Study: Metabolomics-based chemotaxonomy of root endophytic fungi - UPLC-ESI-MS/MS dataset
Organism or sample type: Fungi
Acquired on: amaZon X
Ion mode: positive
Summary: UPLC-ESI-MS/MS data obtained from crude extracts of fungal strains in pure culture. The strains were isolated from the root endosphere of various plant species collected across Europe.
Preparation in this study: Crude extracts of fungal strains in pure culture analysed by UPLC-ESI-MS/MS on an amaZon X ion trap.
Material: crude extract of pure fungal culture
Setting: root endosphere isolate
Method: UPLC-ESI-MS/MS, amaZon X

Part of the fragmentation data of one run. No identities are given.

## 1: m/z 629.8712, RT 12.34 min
611.472 / 100, 543.393 / 63, 175.114 / 22, 612.475 / 21, 463.461 / 19, 217.198 / 19,
201.191 / 19, 439.306 / 18, 229.073 / 17, 243.129 / 17, 259.226 / 15, 531.491 / 15,
227.223 / 15, 489.298 / 15, 327.272 / 15, 199.173 / 14, 542.454 / 14, 286.303 / 13,
232.904 / 13, 559.525 / 12, 338.209 / 12, 367.305 / 12, 253.158 / 12, 231.136 / 12,
203.007 / 12, 421.251 / 11, 547.362 / 11, 475.248 / 11

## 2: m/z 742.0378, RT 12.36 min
723.615 / 100, 724.595 / 39, 451.281 / 21, 379.276 / 16, 251.136 / 14, 337.152 / 12,
725.589 / 12, 423.273 / 11, 380.324 / 6, 239.221 / 5, 419.262 / 5, 293.022 / 5

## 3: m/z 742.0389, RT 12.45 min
723.572 / 100, 724.528 / 44, 379.255 / 19, 337.203 / 16, 451.297 / 15, 251.115 / 10,
423.295 / 9, 725.635 / 8, 419.384 / 4, 380.216 / 4

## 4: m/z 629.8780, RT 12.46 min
611.505 / 100, 612.509 / 46, 543.447 / 29, 489.427 / 17, 544.433 / 16, 547.423 / 15,
325.294 / 14, 271.199 / 13, 519.445 / 12, 217.134 / 12, 463.447 / 12, 327.202 / 12,
201.162 / 12, 533.383 / 12, 231.207 / 11, 407.442 / 11, 227.152 / 10, 199.122 / 10,
203.170 / 10, 283.196 / 10, 465.467 / 10, 229.142 / 9, 259.198 / 9, 451.323 / 9,
337.278 / 8, 529.398 / 8, 215.095 / 8, 421.458 / 8

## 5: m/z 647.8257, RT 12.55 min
629.482 / 100, 630.482 / 37, 628.493 / 16, 627.565 / 5, 463.543 / 5, 611.468 / 4

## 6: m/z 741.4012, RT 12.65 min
721.523 / 100, 723.541 / 76, 722.547 / 64, 725.583 / 57, 724.602 / 33, 709.544 / 33,
379.229 / 24, 739.505 / 24, 451.279 / 21, 293.213 / 18, 337.224 / 17, 251.130 / 17,
710.530 / 10, 365.154 / 10, 423.234 / 10, 737.565 / 8, 711.525 / 8, 641.678 / 5,
433.334 / 4, 738.591 / 4, 714.700 / 4, 338.207 / 4

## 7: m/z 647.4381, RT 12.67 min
629.503 / 100, 627.488 / 67, 630.501 / 37, 628.487 / 27, 489.469 / 7, 482.688 / 6,
554.266 / 5, 611.476 / 5, 563.419 / 5, 463.367 / 4

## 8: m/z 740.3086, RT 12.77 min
723.533 / 100, 724.523 / 48, 721.489 / 38, 337.220 / 25, 379.297 / 23, 251.124 / 18,
451.277 / 15, 722.498 / 14, 423.287 / 14, 713.247 / 11, 456.475 / 9, 709.492 / 7,
293.123 / 7, 720.501 / 7, 703.586 / 7, 380.301 / 7, 713.743 / 7, 433.253 / 5,
321.231 / 5, 365.246 / 5, 705.601 / 5, 714.313 / 5, 695.572 / 5, 720.834 / 5

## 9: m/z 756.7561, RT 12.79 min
738.425 / 100, 468.227 / 60, 555.243 / 55, 399.233 / 41, 739.409 / 40, 537.202 / 37,
450.228 / 31, 538.234 / 20, 451.235 / 20, 280.104 / 19, 512.303 / 19, 636.285 / 19,
400.196 / 18, 519.184 / 17, 340.248 / 14, 469.231 / 14, 311.144 / 14, 737.595 / 13,
417.213 / 12, 227.107 / 9, 673.415 / 9, 527.273 / 9, 357.180 / 9, 424.251 / 9,
242.152 / 9, 425.119 / 9, 423.033 / 8, 510.301 / 8

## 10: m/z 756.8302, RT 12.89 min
468.255 / 100, 738.433 / 83, 399.226 / 45, 739.505 / 41, 555.279 / 37, 537.282 / 35,
450.265 / 33, 693.560 / 29, 340.167 / 26, 636.351 / 26, 530.271 / 20, 737.575 / 20,
538.265 / 17, 694.555 / 13, 721.464 / 13, 469.206 / 13, 512.375 / 13, 400.270 / 12,
556.293 / 12, 425.145 / 11, 279.126 / 11, 227.071 / 11, 280.030 / 10, 417.232 / 10,
672.355 / 10, 513.306 / 10, 736.525 / 10, 383.278 / 9

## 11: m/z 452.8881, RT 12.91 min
312.351 / 100, 313.324 / 20, 310.350 / 11, 184.178 / 5, 172.218 / 4

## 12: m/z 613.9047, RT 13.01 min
517.424 / 100, 297.231 / 94, 323.244 / 80, 503.463 / 80, 229.190 / 78, 255.165 / 68,
435.372 / 68, 449.414 / 67, 355.242 / 65, 557.432 / 60, 475.393 / 59, 489.445 / 56,
339.205 / 56, 283.198 / 47, 217.196 / 46, 491.315 / 46, 531.337 / 45, 259.194 / 44,
451.363 / 43, 231.156 / 41, 271.171 / 41, 501.053 / 40, 325.285 / 40, 243.172 / 40,
530.481 / 39, 270.229 / 38, 341.332 / 37, 531.513 / 37

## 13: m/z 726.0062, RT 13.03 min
707.551 / 100, 708.545 / 55, 353.165 / 15, 435.312 / 14, 335.123 / 12, 709.450 / 12,
390.397 / 10, 693.710 / 9, 363.257 / 9, 639.337 / 9, 639.524 / 7, 667.491 / 7,
461.365 / 6, 239.134 / 5, 503.366 / 5, 436.281 / 4, 407.289 / 4

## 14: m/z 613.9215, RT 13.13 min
531.428 / 100, 557.482 / 100, 463.441 / 83, 503.387 / 81, 517.376 / 77, 489.418 / 66,
245.212 / 54, 449.399 / 50, 435.378 / 49, 395.289 / 49, 271.292 / 49, 215.168 / 49,
203.171 / 44, 285.286 / 43, 421.362 / 40, 257.181 / 39, 231.214 / 38, 407.400 / 38,
217.183 / 37, 475.388 / 36, 299.263 / 33, 543.459 / 31, 297.211 / 30, 243.212 / 28,
433.387 / 28, 381.272 / 28, 255.171 / 27, 273.254 / 27

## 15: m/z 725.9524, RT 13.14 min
707.581 / 100, 705.528 / 75, 708.552 / 34, 706.551 / 17, 723.569 / 12, 421.279 / 11,
692.236 / 10, 363.243 / 8, 321.285 / 7, 709.668 / 7, 407.268 / 6, 709.361 / 6,
695.554 / 6, 431.366 / 5, 693.241 / 5, 698.273 / 4, 637.391 / 4, 674.273 / 4

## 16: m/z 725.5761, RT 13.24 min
705.525 / 100, 707.549 / 92, 708.527 / 59, 706.520 / 52, 709.560 / 16, 435.337 / 15,
718.364 / 15, 554.172 / 12, 539.251 / 12, 700.399 / 11, 339.175 / 9, 693.520 / 9,
723.490 / 8, 321.247 / 8, 721.389 / 7, 363.235 / 7, 719.334 / 7, 239.060 / 6,
554.707 / 6, 336.088 / 6, 455.095 / 5, 249.223 / 5, 337.219 / 5, 716.922 / 5,
721.558 / 5, 397.118 / 5, 355.274 / 5, 379.335 / 5

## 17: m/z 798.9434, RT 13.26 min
468.254 / 100, 738.407 / 54, 450.225 / 38, 340.172 / 35, 441.292 / 31, 280.136 / 26,
313.148 / 23, 279.105 / 23, 537.212 / 23, 469.205 / 22, 636.436 / 21, 572.268 / 20,
721.394 / 19, 779.636 / 18, 423.142 / 17, 364.140 / 17, 227.093 / 17, 551.276 / 16,
739.406 / 13, 383.227 / 13, 453.329 / 13, 722.386 / 13, 593.297 / 12, 281.133 / 12,
780.520 / 11, 459.239 / 11, 381.240 / 11, 781.322 / 11

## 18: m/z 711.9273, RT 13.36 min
693.487 / 100, 694.483 / 40, 695.487 / 12, 546.191 / 8, 623.497 / 4

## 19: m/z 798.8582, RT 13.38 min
468.250 / 100, 738.407 / 40, 537.258 / 36, 441.309 / 32, 450.271 / 29, 340.218 / 25,
469.229 / 20, 636.354 / 19, 459.226 / 18, 572.324 / 16, 280.134 / 15, 381.231 / 15,
442.225 / 14, 781.430 / 14, 714.394 / 13, 451.298 / 13, 313.185 / 13, 453.254 / 13,
279.096 / 13, 739.365 / 12, 721.337 / 12, 722.346 / 12, 357.203 / 11, 382.233 / 10,
227.082 / 9, 383.176 / 9, 780.422 / 8, 364.196 / 8

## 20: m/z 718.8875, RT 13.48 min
553.215 / 100, 553.714 / 65, 554.210 / 35, 709.814 / 24, 497.250 / 24, 554.715 / 24,
498.236 / 20, 710.295 / 19, 539.244 / 14, 710.800 / 13, 544.207 / 12, 711.305 / 11,
366.200 / 10, 524.137 / 9, 384.201 / 8, 555.213 / 7, 587.653 / 7, 496.166 / 7,
688.822 / 7, 708.839 / 6, 497.714 / 6, 617.686 / 6, 539.788 / 5, 527.271 / 5,
545.682 / 5, 582.264 / 5, 709.318 / 5, 540.238 / 5

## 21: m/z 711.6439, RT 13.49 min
693.515 / 100, 694.506 / 41, 695.499 / 17, 691.507 / 14, 545.221 / 10, 546.180 / 7,
692.500 / 6, 682.288 / 5, 483.295 / 5, 546.713 / 4, 623.416 / 4

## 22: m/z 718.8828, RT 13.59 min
553.238 / 100, 553.726 / 52, 554.204 / 34, 709.803 / 23, 497.197 / 17, 710.278 / 15,
554.704 / 14, 532.190 / 14, 539.193 / 13, 710.770 / 13, 498.255 / 11, 524.197 / 11,
366.224 / 11, 711.277 / 10, 533.191 / 10, 483.164 / 10, 555.228 / 9, 699.352 / 9,
532.725 / 9, 587.665 / 7, 709.303 / 7, 384.234 / 7, 544.229 / 7, 497.700 / 6,
546.202 / 6, 545.685 / 6, 455.197 / 6, 576.515 / 6

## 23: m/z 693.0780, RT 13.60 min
425.112 / 100, 582.346 / 72, 583.261 / 54, 675.463 / 32, 571.406 / 27, 395.135 / 22,
345.293 / 20, 381.196 / 19, 584.285 / 17, 426.123 / 13, 648.330 / 11, 676.514 / 10,
301.042 / 9, 541.240 / 9, 326.907 / 8, 445.203 / 7, 371.040 / 7, 583.392 / 7,
677.490 / 7, 584.050 / 7, 540.350 / 6, 568.220 / 6, 356.999 / 6, 270.909 / 6,
253.156 / 6, 633.350 / 6, 673.271 / 6, 569.214 / 5

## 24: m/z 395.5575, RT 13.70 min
311.198 / 100, 377.279 / 88, 293.173 / 45, 269.167 / 35, 251.170 / 34, 378.295 / 25,
312.149 / 21, 307.212 / 20, 325.233 / 17, 294.189 / 13, 253.167 / 9, 335.260 / 9,
271.156 / 7, 297.248 / 7, 252.183 / 7, 241.176 / 7, 337.242 / 7, 270.172 / 7,
283.260 / 7, 199.171 / 5, 237.137 / 5, 255.251 / 5, 379.253 / 5, 211.160 / 4,
227.104 / 4, 308.206 / 4

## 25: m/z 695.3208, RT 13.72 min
345.263 / 100, 371.054 / 43, 327.085 / 38, 677.474 / 22, 372.049 / 12, 346.187 / 11,
678.464 / 9, 328.094 / 6, 425.146 / 6, 679.459 / 5, 283.143 / 4

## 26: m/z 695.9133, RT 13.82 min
677.508 / 100, 678.508 / 34, 293.142 / 24, 251.102 / 23, 337.191 / 19, 365.214 / 14,
679.450 / 5, 338.210 / 5, 366.153 / 5

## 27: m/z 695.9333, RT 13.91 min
677.482 / 100, 678.471 / 50, 293.126 / 35, 251.116 / 31, 365.271 / 20, 434.341 / 16,
337.252 / 16, 679.480 / 9, 323.169 / 6, 657.241 / 5, 433.352 / 5, 252.140 / 5,
208.033 / 5, 294.208 / 5, 333.222 / 5, 435.273 / 5, 345.299 / 4

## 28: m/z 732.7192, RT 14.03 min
546.238 / 100, 546.715 / 46, 547.195 / 34, 723.802 / 21, 483.211 / 19, 532.230 / 19,
547.718 / 17, 681.306 / 15, 724.777 / 12, 524.210 / 10, 724.310 / 10, 682.308 / 9,
533.216 / 9, 366.113 / 8, 384.202 / 8, 725.328 / 8, 532.728 / 8, 491.245 / 8,
581.699 / 7, 490.718 / 7, 580.696 / 7, 484.312 / 6, 253.181 / 6, 537.247 / 6,
548.193 / 5, 631.713 / 5, 482.670 / 5, 482.230 / 5

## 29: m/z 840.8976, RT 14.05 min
468.249 / 100, 355.237 / 37, 738.362 / 37, 469.296 / 30, 450.223 / 28, 340.166 / 27,
537.207 / 26, 483.217 / 19, 495.255 / 18, 721.401 / 17, 756.418 / 17, 614.186 / 16,
381.249 / 15, 399.178 / 15, 593.276 / 14, 739.190 / 13, 280.080 / 13, 484.324 / 12,
382.221 / 12, 637.397 / 12, 279.107 / 12, 451.236 / 11, 422.215 / 11, 823.435 / 11,
423.200 / 11, 757.476 / 11, 636.461 / 10, 337.201 / 9

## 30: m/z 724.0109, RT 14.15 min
705.589 / 100, 706.525 / 40, 337.214 / 26, 293.181 / 17, 434.321 / 15, 251.100 / 14,
707.495 / 11, 365.320 / 6, 365.125 / 6, 538.744 / 6, 433.192 / 6, 419.332 / 6,
338.156 / 5, 366.256 / 5, 333.235 / 4

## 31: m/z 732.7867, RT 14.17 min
546.189 / 100, 547.177 / 42, 546.691 / 36, 483.229 / 28, 723.820 / 26, 547.713 / 18,
724.294 / 17, 532.216 / 14, 482.243 / 14, 712.462 / 14, 580.704 / 13, 366.212 / 13,
545.195 / 12, 524.211 / 10, 724.848 / 10, 713.310 / 9, 537.182 / 8, 352.123 / 8,
730.508 / 8, 532.701 / 8, 672.802 / 7, 631.696 / 7, 632.264 / 7, 681.251 / 6,
581.220 / 6, 484.265 / 6, 491.263 / 6, 533.178 / 6

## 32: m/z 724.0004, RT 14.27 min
705.529 / 100, 538.194 / 52, 706.540 / 40, 251.139 / 23, 721.559 / 23, 293.153 / 23,
337.234 / 16, 539.181 / 16, 365.233 / 12, 294.215 / 12, 538.702 / 12, 524.199 / 11,
703.522 / 11, 434.327 / 10, 665.341 / 9, 707.573 / 8, 482.745 / 8, 467.174 / 8,
704.541 / 8, 716.778 / 7, 692.284 / 7, 252.067 / 7, 573.253 / 6, 483.260 / 6,
582.177 / 6, 483.667 / 6, 393.208 / 6, 637.456 / 6

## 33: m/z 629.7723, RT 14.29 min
611.490 / 100, 612.507 / 41, 543.448 / 33, 217.226 / 27, 610.428 / 20, 243.220 / 19,
419.396 / 18, 421.342 / 17, 245.205 / 16, 339.279 / 16, 463.419 / 15, 519.387 / 15,
173.084 / 15, 544.477 / 14, 437.426 / 14, 408.451 / 14, 595.446 / 13, 203.072 / 13,
327.216 / 13, 395.357 / 13, 257.070 / 13, 461.339 / 12, 592.414 / 12, 325.233 / 12,
407.371 / 12, 479.356 / 11, 475.427 / 11, 269.174 / 11

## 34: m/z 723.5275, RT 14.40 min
703.546 / 100, 705.578 / 63, 691.479 / 56, 707.609 / 39, 721.576 / 35, 251.103 / 35,
704.471 / 23, 692.558 / 16, 337.275 / 15, 348.203 / 15, 706.665 / 13, 685.199 / 10,
582.310 / 9, 279.119 / 9, 661.455 / 9, 293.294 / 9, 252.106 / 8, 674.398 / 7,
621.216 / 6, 467.366 / 6, 704.640 / 6, 715.710 / 6, 393.222 / 6, 570.772 / 6,
693.637 / 6, 563.428 / 6, 706.308 / 5, 686.181 / 5

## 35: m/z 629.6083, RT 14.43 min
611.472 / 100, 612.412 / 50, 610.462 / 43, 593.480 / 39, 587.421 / 34, 595.406 / 34,
533.342 / 31, 489.376 / 28, 613.381 / 25, 487.324 / 22, 463.439 / 20, 393.309 / 19,
339.233 / 19, 213.121 / 18, 592.281 / 17, 519.391 / 17, 544.412 / 16, 203.176 / 16,
496.328 / 16, 570.417 / 15, 281.231 / 15, 543.470 / 14, 284.147 / 14, 313.142 / 14,
423.222 / 14, 573.479 / 13, 217.173 / 13, 311.293 / 13

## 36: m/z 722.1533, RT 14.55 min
705.506 / 100, 687.480 / 47, 703.521 / 36, 293.192 / 31, 704.599 / 26, 537.203 / 26,
706.567 / 24, 685.074 / 23, 691.456 / 22, 677.227 / 19, 251.083 / 19, 597.323 / 19,
719.440 / 18, 365.210 / 17, 717.397 / 17, 720.477 / 16, 607.358 / 15, 337.238 / 13,
702.406 / 13, 473.123 / 12, 293.980 / 11, 596.329 / 11, 685.679 / 10, 533.405 / 10,
650.560 / 10, 439.803 / 10, 547.409 / 9, 501.340 / 9

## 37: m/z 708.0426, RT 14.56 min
691.443 / 100, 621.418 / 73, 689.513 / 52, 690.614 / 29, 649.363 / 25, 608.454 / 19,
688.304 / 19, 689.885 / 16, 641.443 / 16, 454.250 / 16, 552.151 / 14, 671.367 / 13,
460.459 / 13, 692.512 / 12, 607.232 / 12, 551.317 / 11, 429.197 / 10, 626.741 / 10,
609.401 / 9, 453.202 / 9, 635.269 / 8, 593.202 / 8, 620.522 / 8, 317.085 / 8,
663.333 / 8, 663.526 / 8, 363.084 / 7, 418.284 / 7

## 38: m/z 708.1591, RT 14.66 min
691.476 / 100, 692.517 / 33, 663.393 / 19, 453.258 / 11, 689.499 / 9, 607.349 / 8,
690.183 / 8, 704.383 / 8, 448.075 / 7, 687.601 / 7, 703.253 / 6, 262.187 / 6,
621.248 / 6, 568.262 / 6, 668.710 / 6, 454.287 / 5, 705.389 / 5, 545.405 / 5,
703.505 / 5, 535.210 / 5, 551.301 / 4, 355.117 / 4, 621.395 / 4, 702.336 / 4,
279.079 / 4

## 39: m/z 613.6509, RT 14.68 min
594.393 / 100, 595.402 / 23, 593.463 / 19, 357.048 / 16, 576.410 / 11, 355.004 / 6,
557.394 / 6, 358.058 / 5, 596.354 / 5, 313.225 / 5, 566.447 / 5, 415.149 / 4

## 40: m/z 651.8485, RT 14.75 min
633.425 / 100, 621.479 / 23, 279.188 / 22, 371.151 / 17, 622.368 / 15, 607.063 / 14,
251.097 / 14, 222.962 / 12, 634.444 / 12, 289.201 / 11, 623.430 / 10, 313.203 / 10,
593.488 / 8, 649.263 / 8, 397.275 / 8, 339.228 / 7, 412.790 / 7, 632.271 / 7,
613.381 / 7, 620.432 / 7, 340.162 / 7, 613.661 / 6, 337.116 / 6, 623.187 / 6,
605.217 / 6, 587.772 / 6, 237.142 / 6, 513.265 / 6

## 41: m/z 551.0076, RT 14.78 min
298.322 / 100, 535.388 / 92, 533.252 / 27, 299.264 / 17, 491.382 / 9, 532.431 / 9,
296.297 / 8, 341.221 / 7, 363.236 / 7, 534.208 / 7, 283.094 / 6, 505.262 / 6,
393.103 / 5, 343.198 / 5

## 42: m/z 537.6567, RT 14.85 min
255.124 / 100, 256.103 / 13, 197.121 / 12, 491.347 / 8, 213.100 / 6

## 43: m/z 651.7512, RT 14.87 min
633.365 / 100, 371.188 / 66, 577.370 / 64, 634.480 / 46, 591.230 / 33, 561.422 / 32,
617.347 / 29, 279.097 / 28, 606.318 / 28, 615.263 / 27, 395.323 / 24, 443.388 / 22,
349.213 / 22, 313.156 / 21, 593.439 / 21, 490.287 / 20, 425.245 / 19, 483.301 / 19,
348.216 / 19, 393.178 / 18, 587.383 / 18, 635.280 / 17, 338.241 / 17, 642.360 / 17,
579.349 / 17, 632.361 / 16, 541.241 / 16, 477.238 / 16

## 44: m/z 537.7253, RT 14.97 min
255.136 / 100, 497.239 / 34, 197.066 / 16, 256.082 / 10, 491.332 / 8, 518.440 / 7,
213.099 / 5

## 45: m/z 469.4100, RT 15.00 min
451.275 / 100, 337.056 / 67, 339.091 / 60, 326.125 / 55, 315.114 / 52, 283.115 / 45,
329.152 / 42, 418.709 / 41, 372.358 / 40, 368.390 / 38, 341.130 / 36, 425.275 / 35,
400.866 / 35, 327.124 / 32, 452.448 / 32, 370.150 / 30, 423.156 / 30, 409.443 / 29,
300.741 / 29, 331.168 / 28, 447.272 / 28, 450.175 / 26, 264.174 / 26, 341.710 / 26,
270.214 / 26, 453.409 / 25, 338.191 / 25, 349.178 / 24

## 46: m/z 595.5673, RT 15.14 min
313.162 / 100, 255.132 / 38, 271.127 / 19, 314.180 / 17, 577.237 / 4

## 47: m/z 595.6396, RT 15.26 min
313.188 / 100, 255.139 / 26, 314.159 / 21, 271.153 / 12, 577.270 / 9, 213.070 / 5,
509.257 / 4

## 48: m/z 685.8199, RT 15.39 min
515.279 / 100, 640.255 / 37, 511.272 / 37, 491.272 / 32, 683.470 / 29, 543.209 / 28,
641.428 / 28, 651.429 / 25, 599.209 / 24, 639.178 / 20, 561.210 / 15, 262.084 / 15,
644.240 / 15, 199.022 / 14, 507.615 / 14, 494.428 / 13, 581.209 / 13, 423.147 / 10,
405.053 / 9, 409.209 / 9, 666.274 / 8, 405.311 / 7, 420.204 / 5

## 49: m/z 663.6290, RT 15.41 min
607.305 / 100, 551.276 / 84, 552.242 / 29, 495.271 / 27, 608.297 / 24, 496.258 / 18,
553.299 / 4

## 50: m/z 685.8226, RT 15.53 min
640.281 / 100, 666.299 / 29, 599.108 / 28, 616.418 / 22, 681.434 / 22, 666.516 / 21,
587.397 / 19, 681.259 / 19, 641.349 / 18, 196.240 / 16, 667.366 / 16, 617.742 / 15,
643.242 / 15, 679.429 / 14, 581.366 / 13, 428.981 / 13, 615.578 / 13, 236.116 / 12,
493.210 / 12, 419.116 / 12, 557.395 / 12, 675.228 / 12, 669.336 / 11, 294.803 / 11,
637.741 / 10, 283.210 / 10, 307.053 / 10, 680.494 / 9

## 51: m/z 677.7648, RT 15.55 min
659.607 / 100, 660.523 / 87, 251.126 / 80, 207.080 / 67, 402.303 / 42, 493.118 / 40,
564.161 / 40, 545.428 / 34, 337.012 / 32, 401.384 / 32, 648.616 / 30, 661.496 / 27,
350.155 / 26, 293.197 / 26, 347.176 / 26, 565.334 / 25, 421.303 / 23, 320.084 / 22,
426.366 / 22, 349.909 / 22, 208.106 / 22, 252.210 / 22, 279.158 / 21, 641.076 / 21,
333.183 / 20, 494.093 / 17, 567.553 / 17, 280.124 / 17
